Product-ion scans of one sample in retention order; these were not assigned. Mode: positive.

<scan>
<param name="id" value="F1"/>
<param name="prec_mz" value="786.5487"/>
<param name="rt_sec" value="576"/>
<moz>87.047 99.082 101.096 117.092 118.094 157.105 157.124 175.135 176.138 184.075 186.125 215.147 233.176 255.164 313.203 331.212 337.110 371.240 389.254 390.262 447.295 448.295 505.340 506.342 563.379 564.385 621.422 622.422 678.460 679.465 680.473 737.511 738.515 786.548</moz>
<relInt>7 13 5 34 8 20 12 29 6 19 22 17 14 7 13 15 10 7 28 6 50 7 49 8 36 15 36 9 5 25 17 10 10 999</relInt>
</scan>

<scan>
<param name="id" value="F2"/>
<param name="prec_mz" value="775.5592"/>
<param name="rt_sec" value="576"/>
<moz>99.081 101.096 115.076 117.092 118.096 157.105 157.123 159.137 175.134 176.138 186.125 215.150 233.176 291.215 313.202 331.213 332.217 371.246 389.254 390.259 445.281 447.300 448.300 503.326 505.338 506.342 561.365 563.381 564.388 621.423 622.420 679.468 680.474 735.498 737.507 738.517</moz>
<relInt>299 99 267 999 157 244 337 110 726 111 505 111 559 109 255 270 139 160 836 164 124 792 226 129 874 333 96 757 249 508 199 557 205 162 458 102</relInt>
</scan>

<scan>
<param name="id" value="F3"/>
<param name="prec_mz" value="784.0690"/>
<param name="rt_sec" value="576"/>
<moz>81.034 99.082 115.078 117.092 157.105 157.123 175.135 184.076 186.126 215.147 233.174 244.166 255.158 273.192 291.222 313.205 331.211 337.106 389.253 390.260 429.284 445.281 447.299 448.298 505.341 506.348 563.382 564.386 621.423 622.429 679.464 680.469 735.497 737.506 738.512 739.516</moz>
<relInt>174 317 320 987 708 519 999 384 635 473 546 153 139 236 206 298 190 166 844 139 149 175 936 320 997 198 809 278 614 255 724 385 134 558 304 160</relInt>
</scan>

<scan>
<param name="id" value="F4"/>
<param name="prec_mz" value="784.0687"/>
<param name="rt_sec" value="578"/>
<moz>99.082 115.077 117.092 157.105 157.122 175.134 184.075 186.125 215.148 233.177 244.168 273.192 313.204 331.208 337.111 371.244 389.254 390.257 445.235 445.277 447.296 448.298 487.325 505.337 506.343 545.376 563.382 564.387 619.416 621.421 622.431 679.464 680.470 725.836 737.508 738.513</moz>
<relInt>254 243 796 259 343 844 141 531 308 518 228 141 340 365 172 235 662 152 114 117 999 217 107 740 339 106 856 263 137 871 324 700 308 159 477 193</relInt>
</scan>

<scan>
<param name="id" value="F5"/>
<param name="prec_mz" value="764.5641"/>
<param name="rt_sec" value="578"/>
<moz>79.067 81.073 87.046 97.068 99.083 101.062 101.097 108.087 115.076 117.092 118.097 137.109 155.107 157.124 158.126 159.141 160.142 166.128 173.120 175.134 176.138 177.141 184.073 195.147 204.157 233.177 251.185 291.216 309.231 337.100 338.113 367.269 368.269 425.321 483.352</moz>
<relInt>81 62 311 53 311 69 94 843 314 999 56 330 74 447 111 48 51 239 71 819 87 52 229 77 65 329 61 128 97 79 51 173 56 107 54</relInt>
</scan>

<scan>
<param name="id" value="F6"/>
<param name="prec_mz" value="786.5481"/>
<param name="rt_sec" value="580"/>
<moz>81.033 99.082 115.075 117.092 157.105 157.123 175.134 184.074 186.125 215.147 233.177 244.166 255.159 302.209 313.202 331.211 337.107 371.244 389.254 445.285 447.296 448.301 505.339 506.341 561.363 563.380 564.378 621.420 622.430 677.457 679.464 680.468 735.486 737.512 738.515 786.548</moz>
<relInt>6 9 7 41 13 11 20 5 21 12 15 10 7 6 13 14 5 10 39 7 40 12 40 10 5 34 12 26 14 6 33 13 6 23 10 999</relInt>
</scan>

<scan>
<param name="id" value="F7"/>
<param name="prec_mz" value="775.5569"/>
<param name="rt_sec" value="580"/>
<moz>81.031 99.082 108.087 115.076 117.092 157.105 157.124 175.134 186.126 215.146 233.176 291.221 313.199 331.212 371.246 387.242 389.252 390.254 445.274 447.297 448.302 487.330 503.323 505.339 506.341 561.361 563.381 564.384 619.411 621.422 622.428 677.450 679.466 680.470 737.506 738.506</moz>
<relInt>139 219 153 318 999 248 239 664 298 114 375 99 245 373 126 120 696 211 120 803 197 100 161 763 205 120 644 225 170 508 229 106 500 204 345 118</relInt>
</scan>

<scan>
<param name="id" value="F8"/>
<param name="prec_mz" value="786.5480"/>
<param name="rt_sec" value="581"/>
<moz>99.081 115.077 117.092 157.105 175.134 177.122 184.073 186.125 197.114 215.146 233.176 244.167 255.158 291.221 313.202 331.210 371.243 387.239 389.255 390.256 447.297 448.301 505.340 506.340 563.380 564.384 621.425 622.424 679.467 680.467 681.469 737.508 738.518 786.548</moz>
<relInt>9 7 42 17 30 5 10 27 5 14 16 8 8 6 12 15 8 6 33 9 34 11 35 11 33 12 24 11 29 12 5 26 7 999</relInt>
</scan>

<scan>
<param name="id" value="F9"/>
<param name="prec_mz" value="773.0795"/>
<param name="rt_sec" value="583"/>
<moz>81.034 99.082 115.076 117.092 157.103 157.123 175.135 186.127 233.179 234.183 255.159 291.219 313.199 329.193 331.210 371.243 389.255 390.259 445.278 447.296 487.332 503.324 505.338 506.344 561.363 563.381 564.386 619.412 621.423 622.422 679.466 680.468 681.475 737.509 738.505 771.524</moz>
<relInt>57 127 175 268 109 85 231 89 105 44 47 47 78 49 68 51 184 56 51 235 49 77 215 81 59 195 67 54 260 54 186 54 46 122 76 999</relInt>
</scan>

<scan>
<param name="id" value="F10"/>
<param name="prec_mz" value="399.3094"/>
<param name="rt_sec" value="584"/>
<moz>115.964 116.968 117.962 133.974 149.986 396.463 397.302 397.468 399.311</moz>
<relInt>115 36 68 103 48 45 80 61 999</relInt>
</scan>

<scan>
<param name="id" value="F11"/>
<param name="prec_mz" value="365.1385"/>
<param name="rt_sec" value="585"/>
<moz>105.033 243.103 244.095 365.140</moz>
<relInt>48 70 36 999</relInt>
</scan>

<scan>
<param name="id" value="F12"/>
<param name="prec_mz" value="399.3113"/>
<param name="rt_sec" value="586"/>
<moz>115.965 133.975 347.989 396.459 397.297 397.464 399.311</moz>
<relInt>131 60 38 101 49 53 999</relInt>
</scan>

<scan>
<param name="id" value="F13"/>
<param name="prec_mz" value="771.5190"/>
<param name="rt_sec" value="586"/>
<moz>99.083 115.077 117.093 175.135 337.109 417.251 447.296 475.289 563.377 621.420 749.024 771.521</moz>
<relInt>35 48 66 44 50 45 71 72 87 50 39 999</relInt>
</scan>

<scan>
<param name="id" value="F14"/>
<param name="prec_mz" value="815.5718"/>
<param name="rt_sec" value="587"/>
<moz>81.032 99.083 101.099 115.077 117.092 118.097 157.104 157.122 175.134 186.126 206.141 215.152 233.178 313.201 337.108 371.242 389.253 390.251 447.294 448.298 505.338 506.340 563.378 564.386 621.420 622.428 677.451 679.462 680.456 737.508 738.502 795.557 796.545 815.570</moz>
<relInt>8 14 8 7 46 7 19 20 31 33 11 7 31 19 16 12 42 8 52 16 41 9 49 18 37 24 7 28 9 28 7 12 12 999</relInt>
</scan>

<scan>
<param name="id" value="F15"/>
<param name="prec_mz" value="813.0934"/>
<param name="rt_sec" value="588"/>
<moz>87.046 99.080 115.078 117.092 157.105 175.135 177.120 184.075 186.125 215.149 233.174 244.168 273.188 291.220 302.212 313.203 331.211 337.106 389.255 390.259 445.284 447.294 448.303 505.337 506.336 563.383 564.384 603.420 621.427 622.422 679.468 680.469 737.511 738.513 793.542 795.543</moz>
<relInt>173 330 304 918 516 809 175 185 969 221 410 316 232 245 249 220 404 254 789 231 234 999 313 873 232 586 427 171 753 541 503 316 634 245 179 359</relInt>
</scan>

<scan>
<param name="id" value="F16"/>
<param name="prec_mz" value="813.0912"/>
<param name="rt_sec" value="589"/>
<moz>87.046 99.082 115.077 117.093 157.105 157.124 175.134 186.127 215.148 233.175 244.167 255.161 273.174 291.219 313.202 331.216 337.111 371.243 389.255 390.257 447.297 448.298 505.338 506.346 563.381 564.380 619.404 621.423 622.429 679.466 680.470 737.511 738.509 795.552 796.550</moz>
<relInt>121 207 231 871 438 519 827 549 195 500 266 144 113 152 187 301 251 190 886 276 999 232 934 224 839 221 186 783 318 528 243 516 354 364 196</relInt>
</scan>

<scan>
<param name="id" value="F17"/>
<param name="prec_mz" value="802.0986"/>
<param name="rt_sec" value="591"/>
<moz>87.046 99.082 108.086 115.077 117.092 157.105 157.122 175.134 186.125 233.177 291.216 313.201 331.209 371.241 387.240 389.252 390.253 429.287 445.279 447.296 448.303 503.319 505.337 506.344 561.370 563.382 564.383 621.425 622.423 679.469 680.468 737.505 738.513 795.555 796.556 800.538</moz>
<relInt>179 328 131 273 999 535 519 726 317 555 134 359 197 186 130 805 125 123 138 909 269 167 871 202 210 786 307 916 222 564 271 599 182 333 217 196</relInt>
</scan>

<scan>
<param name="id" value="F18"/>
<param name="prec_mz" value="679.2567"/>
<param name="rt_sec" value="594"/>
<moz>337.107 338.112 365.138 366.143 367.143</moz>
<relInt>470 92 999 220 32</relInt>
</scan>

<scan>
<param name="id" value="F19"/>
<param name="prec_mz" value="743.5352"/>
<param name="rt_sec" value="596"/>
<moz>117.090 157.104 233.176 337.104 380.245 380.748 389.255 409.263 409.771 438.290 447.285 467.325 496.336 496.836 505.342 506.354 525.364 554.376 563.379 583.396 622.423 679.472 737.513</moz>
<relInt>737 362 362 782 645 346 595 941 420 999 383 354 458 529 849 329 579 616 629 420 316 924 891</relInt>
</scan>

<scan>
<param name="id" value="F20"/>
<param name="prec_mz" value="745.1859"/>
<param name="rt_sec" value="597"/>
<moz>117.091 157.107 175.134 177.122 233.174 262.258 273.188 313.201 331.210 337.108 342.225 351.216 371.249 380.256 389.252 409.271 409.772 429.786 437.784 438.295 438.799 447.292 467.314 467.817 496.337 505.339 525.362 525.861 554.376 563.380 564.384 583.902 621.427 679.467 737.508 745.185</moz>
<relInt>42 45 53 29 34 30 44 36 27 66 34 31 31 32 31 75 50 30 27 62 36 53 88 44 55 68 66 40 47 33 29 37 59 94 80 999</relInt>
</scan>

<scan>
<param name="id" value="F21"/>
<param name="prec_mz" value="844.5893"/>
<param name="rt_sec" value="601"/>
<moz>87.046 99.081 115.075 117.090 157.104 157.123 175.135 186.125 206.141 215.150 233.176 244.169 273.187 313.194 331.214 337.103 389.255 390.257 429.270 447.296 448.299 503.329 505.339 506.338 561.378 563.382 564.385 621.423 622.427 679.459 680.472 737.508 738.516 795.548 796.554 844.590</moz>
<relInt>13 15 10 40 17 23 35 49 9 23 19 10 19 19 20 21 48 10 8 69 25 13 59 18 8 30 15 47 30 52 18 32 11 24 14 999</relInt>
</scan>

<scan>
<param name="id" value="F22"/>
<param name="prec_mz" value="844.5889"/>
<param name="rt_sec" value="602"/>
<moz>81.034 87.045 99.081 115.075 117.092 157.106 157.124 175.133 177.119 186.125 215.145 233.178 244.168 291.214 313.196 331.212 337.106 371.249 389.253 390.259 447.296 503.320 505.338 506.349 563.380 564.390 621.420 622.421 677.448 679.473 680.467 737.504 738.513 795.547 796.554 844.591</moz>
<relInt>9 10 17 13 41 19 32 31 12 41 20 19 21 16 16 14 8 9 33 11 55 12 55 15 46 10 54 25 8 38 17 41 13 28 10 999</relInt>
</scan>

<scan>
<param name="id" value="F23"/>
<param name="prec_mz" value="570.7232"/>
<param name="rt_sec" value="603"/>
<moz>117.094 155.078 156.101 174.073 175.071 183.081 203.097 209.029 232.113 233.109 247.049 249.067 261.136 307.106 337.108 365.149 371.241 389.253 390.253 423.197 447.294 467.315 506.338 539.268 563.384 564.383 568.504 568.719 570.723</moz>
<relInt>35 38 28 60 45 27 55 34 36 47 33 78 49 27 24 34 23 58 25 33 59 25 25 36 44 32 32 41 999</relInt>
</scan>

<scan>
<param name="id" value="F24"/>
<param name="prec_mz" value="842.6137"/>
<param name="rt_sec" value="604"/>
<moz>81.033 99.082 115.075 117.092 157.106 175.135 186.125 197.116 206.141 215.146 233.177 244.167 273.188 331.209 337.105 371.249 389.257 390.264 445.283 447.297 448.304 503.320 505.339 506.341 563.382 564.381 621.423 622.428 623.435 679.463 680.473 681.462 737.504 738.507 795.551 796.558</moz>
<relInt>264 202 152 684 562 863 419 144 176 264 467 201 183 382 293 149 640 202 239 719 165 177 879 199 999 399 759 186 150 732 494 167 724 198 524 283</relInt>
</scan>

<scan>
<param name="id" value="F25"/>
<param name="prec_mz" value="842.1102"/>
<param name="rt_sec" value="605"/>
<moz>87.046 99.082 115.077 117.092 137.110 157.105 157.123 166.125 175.133 177.120 186.126 206.147 215.160 233.177 313.199 337.105 371.242 389.255 390.261 447.291 448.295 503.326 505.338 506.340 563.376 564.384 619.413 621.425 622.422 679.466 680.461 681.463 737.504 738.513 795.547 796.557</moz>
<relInt>287 494 247 844 169 344 330 176 689 251 776 152 176 507 344 176 179 589 202 906 249 166 989 267 819 275 155 999 218 864 188 173 583 247 453 239</relInt>
</scan>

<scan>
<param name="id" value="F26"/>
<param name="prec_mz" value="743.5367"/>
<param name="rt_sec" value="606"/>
<moz>99.082 117.092 157.106 157.124 175.134 232.111 233.176 313.203 337.104 380.246 389.258 390.256 409.269 409.767 438.291 438.796 447.298 467.312 467.818 496.336 496.839 505.339 525.348 525.856 526.363 554.375 554.879 563.384 583.899 621.424 641.938 679.467 680.457 699.489 737.499 738.503</moz>
<relInt>257 556 293 296 910 280 252 268 392 510 500 316 579 601 889 262 856 999 260 678 242 446 319 306 250 502 319 461 265 560 334 466 242 235 747 288</relInt>
</scan>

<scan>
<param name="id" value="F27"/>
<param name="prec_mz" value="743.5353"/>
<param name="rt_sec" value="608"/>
<moz>87.046 99.083 115.077 117.091 157.103 175.136 186.126 203.095 273.190 313.201 351.225 380.247 389.253 409.268 409.769 438.294 438.792 439.294 447.294 467.313 496.335 496.834 505.339 506.346 525.353 525.861 554.378 563.384 583.396 603.420 612.417 621.422 622.416 679.458 680.466 737.516</moz>
<relInt>218 315 270 280 328 278 291 263 280 436 332 472 500 753 268 637 384 250 882 777 999 481 475 237 759 582 358 419 375 218 209 742 237 227 244 442</relInt>
</scan>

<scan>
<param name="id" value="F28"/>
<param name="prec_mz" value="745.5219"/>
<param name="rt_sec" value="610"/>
<moz>115.077 117.092 157.109 157.121 175.133 186.122 233.173 244.166 313.195 342.220 351.227 380.245 389.251 409.270 409.774 429.287 438.293 438.793 447.297 467.311 467.818 468.335 496.334 496.832 503.323 505.343 524.346 525.353 554.372 563.377 583.404 612.413 619.403 679.467 737.498 745.521</moz>
<relInt>31 77 46 65 62 68 35 30 38 33 70 80 96 67 53 38 86 59 51 107 58 39 124 62 32 54 56 96 59 91 50 56 33 75 66 999</relInt>
</scan>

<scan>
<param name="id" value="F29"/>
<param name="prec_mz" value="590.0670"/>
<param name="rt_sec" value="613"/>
<moz>99.085 115.077 155.080 174.074 183.078 203.093 207.013 232.117 249.066 264.270 313.199 322.207 331.209 337.104 351.227 365.151 367.144 389.254 423.183 438.289 447.294 448.295 467.814 505.341 516.359 563.382 564.381 588.406 590.072</moz>
<relInt>17 19 16 25 19 44 21 38 50 30 22 27 26 16 16 22 16 35 17 32 59 20 23 39 16 44 20 20 999</relInt>
</scan>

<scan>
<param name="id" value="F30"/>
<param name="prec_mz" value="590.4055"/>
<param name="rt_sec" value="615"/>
<moz>115.076 117.093 155.077 174.072 175.069 175.133 203.094 204.094 209.035 232.115 233.116 247.048 249.065 251.053 262.132 290.156 305.094 307.105 313.201 347.136 367.147 380.251 389.257 409.264 438.290 447.298 467.317 496.836 505.340 525.362 563.379 590.404</moz>
<relInt>24 35 30 34 23 25 28 15 17 24 29 14 65 13 22 13 14 23 27 14 15 14 55 14 18 28 26 14 45 14 55 999</relInt>
</scan>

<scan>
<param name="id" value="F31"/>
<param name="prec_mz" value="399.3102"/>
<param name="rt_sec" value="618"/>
<moz>115.963 116.973 117.962 133.976 134.986 373.973 396.422 397.296 397.425 399.311</moz>
<relInt>32 29 36 57 27 28 189 43 113 999</relInt>
</scan>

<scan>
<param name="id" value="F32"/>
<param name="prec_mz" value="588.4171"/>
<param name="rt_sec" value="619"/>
<moz>115.074 155.077 174.073 175.068 175.131 203.093 232.117 233.116 249.064 251.066 290.154 307.108 328.190 331.218 351.220 371.239 389.253 409.265 438.285 447.294 448.302 467.315 483.232 496.342 505.340 558.023 559.019 563.382 586.052</moz>
<relInt>158 230 542 219 271 589 503 181 226 166 183 220 172 174 158 172 244 263 318 659 160 365 201 174 285 999 180 332 412</relInt>
</scan>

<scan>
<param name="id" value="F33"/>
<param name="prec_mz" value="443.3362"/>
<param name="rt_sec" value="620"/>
<moz>259.036 315.095 333.117 389.176 441.321 443.337</moz>
<relInt>51 92 48 105 56 999</relInt>
</scan>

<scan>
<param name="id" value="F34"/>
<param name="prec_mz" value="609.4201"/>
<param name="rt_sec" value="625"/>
<moz>117.091 154.061 157.106 174.072 175.134 203.095 204.096 209.035 211.029 232.117 261.139 307.100 313.204 331.211 371.237 389.251 409.270 429.282 438.288 447.292 467.326 496.339 496.837 503.319 505.336 506.334 563.380 564.380 609.419</moz>
<relInt>26 14 24 18 30 35 14 18 17 26 17 14 18 25 29 42 21 19 26 47 17 28 15 15 41 14 31 14 999</relInt>
</scan>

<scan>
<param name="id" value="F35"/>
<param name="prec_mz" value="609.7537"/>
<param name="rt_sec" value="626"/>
<moz>99.083 117.092 174.075 203.095 204.094 232.116 233.175 249.061 261.139 262.134 307.109 313.198 331.214 342.218 347.140 351.225 380.245 389.257 429.278 438.294 438.792 447.295 467.314 481.237 496.340 505.339 506.350 525.357 539.280 563.379 564.382 609.752</moz>
<relInt>18 30 35 46 15 20 26 19 16 14 15 30 14 15 14 15 24 47 14 36 34 61 19 21 19 45 17 16 20 80 16 999</relInt>
</scan>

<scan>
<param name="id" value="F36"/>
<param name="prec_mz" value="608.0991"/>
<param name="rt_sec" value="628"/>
<moz>99.081 117.091 155.080 174.073 175.073 175.131 186.123 203.094 204.094 232.114 233.175 249.067 261.135 290.157 299.160 331.209 351.227 371.241 380.251 389.251 409.276 438.288 447.293 448.306 467.804 481.233 505.336 525.352 539.274 561.355 563.388 597.312</moz>
<relInt>203 448 812 999 380 298 254 939 383 974 214 430 414 237 238 230 255 238 214 795 346 361 626 199 298 317 272 257 317 216 693 242</relInt>
</scan>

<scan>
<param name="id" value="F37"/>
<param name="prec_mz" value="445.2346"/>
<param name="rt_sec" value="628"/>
<moz>177.032 179.068 259.034 287.103 315.097 333.107 343.167 389.169 443.264 443.336 445.238</moz>
<relInt>40 67 100 45 104 44 43 98 47 999 333</relInt>
</scan>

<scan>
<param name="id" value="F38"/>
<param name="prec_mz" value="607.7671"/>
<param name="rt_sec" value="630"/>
<moz>99.081 117.091 155.079 157.105 157.127 174.073 175.071 175.134 177.127 203.094 204.088 232.116 233.115 261.137 262.133 313.196 331.210 342.222 380.250 389.254 409.270 429.282 438.288 438.792 447.296 467.312 496.835 505.338 506.341 525.361 525.857 539.283 563.383</moz>
<relInt>240 294 401 219 205 742 259 330 202 799 376 627 343 324 205 256 327 279 396 639 800 355 482 300 999 367 239 904 259 194 234 191 688</relInt>
</scan>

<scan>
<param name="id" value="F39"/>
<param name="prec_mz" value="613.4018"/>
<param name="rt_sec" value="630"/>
<moz>117.090 155.080 174.072 175.067 203.096 204.092 209.027 232.117 247.045 249.065 250.065 251.060 261.136 305.089 307.105 365.149 367.143 389.253 405.174 423.190 447.298 481.232 482.238 505.335 539.283 563.377 597.320 599.316 609.426 609.753 610.086 610.342 610.420 610.753 611.083 611.421</moz>
<relInt>25 53 157 31 64 45 36 68 50 89 33 51 56 44 64 54 35 33 34 71 44 36 25 64 50 78 43 30 34 351 999 39 498 138 38 33</relInt>
</scan>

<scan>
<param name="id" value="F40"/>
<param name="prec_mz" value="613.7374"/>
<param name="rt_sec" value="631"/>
<moz>99.080 174.074 175.070 183.079 203.095 209.031 211.030 232.116 233.114 247.049 249.061 251.059 261.134 290.155 305.094 307.105 309.105 331.205 365.146 367.144 405.174 423.193 447.299 481.232 482.224 505.333 539.272 541.261 563.377 599.314 609.758 610.088 610.348 610.421 610.755 611.093</moz>
<relInt>64 176 103 63 116 172 80 109 99 113 208 61 103 124 68 139 59 61 166 116 86 72 109 128 59 169 109 55 170 86 125 546 62 999 416 169</relInt>
</scan>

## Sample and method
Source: Homo sapiens
Mass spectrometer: maXis
Preparation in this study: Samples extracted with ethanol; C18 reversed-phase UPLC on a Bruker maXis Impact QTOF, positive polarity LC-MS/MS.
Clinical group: healthy late preterm infant
Method: C18 RP-UPLC maXis Impact positive mode
Material: feces
